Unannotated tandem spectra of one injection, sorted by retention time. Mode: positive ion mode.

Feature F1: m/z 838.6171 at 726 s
184.071;100|185.073;16|838.616;10|652.525;9|655.552;8|125.000;8|651.532;7|367.234;6|601.386;5|107.048;5|120.964;5|331.262;5|301.162;5|369.225;5|388.805;5|710.548;5|279.264;4|775.498;4|110.979;4|421.070;4|162.954;4|375.104;4

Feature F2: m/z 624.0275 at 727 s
622.025;100|540.001;15|477.985;6|558.012;5|393.967;3|475.990;3|624.028;2|455.983;2|541.002;2|331.949;2|413.975;2|415.967;2|351.958;2|287.946;1

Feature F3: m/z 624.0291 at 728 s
622.027;100|540.003;13|477.988;6|558.012;5|393.968;4|475.991;3|455.985;3|624.031;3|415.971;3|413.975;2|331.951;2|289.941;2|351.958;2|541.005;1|395.963;1|291.935;1

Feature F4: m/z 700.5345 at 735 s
337.277;100|364.262;25|279.272;19|338.281;18|184.076;18|266.288;14|559.514;9|306.280;9|135.119;8|365.267;7|313.266;6|121.104;5|261.255;5|263.240;5|261.233;5|175.156;5|151.149;5|123.117;5|124.089;4|225.219;4|339.286;4|284.290;4

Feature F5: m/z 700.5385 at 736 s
337.278;100|338.283;26|184.076;23|364.266;19|559.516;13|266.288;10|279.271;10|95.088;7|339.287;6|267.291;6|263.240;5|149.136;5|365.268;4|245.231;4|280.273;4|219.215;4|121.102;4|97.102;4|137.132;4|311.258;4|561.526;4|261.258;4

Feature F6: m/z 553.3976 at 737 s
313.185;100|553.396;53|314.187;23|263.201;15|315.183;8|550.641;8|294.322;5|228.054;5|219.067;4|272.101;4|265.119;4|270.967;4|226.951;4|316.192;4|184.888;4|241.778;4|187.001;4|286.154;4|156.078;4|284.834;4|321.208;4|468.729;4

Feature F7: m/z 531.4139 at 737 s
105.002;100|345.215;48|195.036;25|177.024;15|95.133;10|195.095;10|346.211;10|167.188;10|123.011;10|111.118;9|133.034;9|45.000;9|145.971;9|472.113;9|323.810;9|381.758;9|308.361;8|379.912;8|107.002;8|149.028;8|157.086;8|169.085;8

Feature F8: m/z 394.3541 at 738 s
394.354;100|134.099;22|323.264;4|322.259;2|135.102;1|324.268;1|133.093;1|313.166;1|106.067;1

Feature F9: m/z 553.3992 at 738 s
313.185;100|553.397;33|314.191;16|263.205;6|315.183;4|313.138;3|312.183;3|316.189;3|550.643;2|416.154;2|264.203;2|429.911;2|143.992;2|184.898;2|534.375;2|247.896;2|478.324;2|264.274;2|337.178;2|205.003;2|269.234;2|314.226;2

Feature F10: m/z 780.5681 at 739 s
184.076;100|146.986;56|597.495;44|721.491;37|780.565;32|389.316;27|575.512;21|361.277;20|598.499;20|203.187;14|387.296;11|599.502;10|579.544;10|233.973;10|382.782;10|362.282;9|240.241;9|557.329;9|109.103;9|184.118;9|604.559;9|779.065;8

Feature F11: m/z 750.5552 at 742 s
361.281;100|184.076;59|390.284;25|362.282;24|392.299;23|203.185;21|606.561;19|124.999;18|292.307;17|157.101;17|135.120;17|266.304;16|284.292;14|391.284;14|284.815;14|266.264;13|129.057;13|612.543;13|577.533;13|609.528;13|611.549;13|389.116;13

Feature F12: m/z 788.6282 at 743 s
184.077;100|605.561;20|185.080;12|606.562;6|788.627;5|603.541;3|125.002;3|165.167;2|352.287;2|265.258;2|607.567;1|786.618;1|604.538;1|186.079;1|163.150;1|135.122;1|339.297;1|109.103;1|267.275;1

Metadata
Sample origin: Homo sapiens
Acquired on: maXis
Study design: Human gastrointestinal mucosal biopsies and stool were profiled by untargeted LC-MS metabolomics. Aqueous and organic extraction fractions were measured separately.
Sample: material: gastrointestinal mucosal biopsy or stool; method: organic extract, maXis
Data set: Human dataset
Tags: Human, Gastrointestinal tract
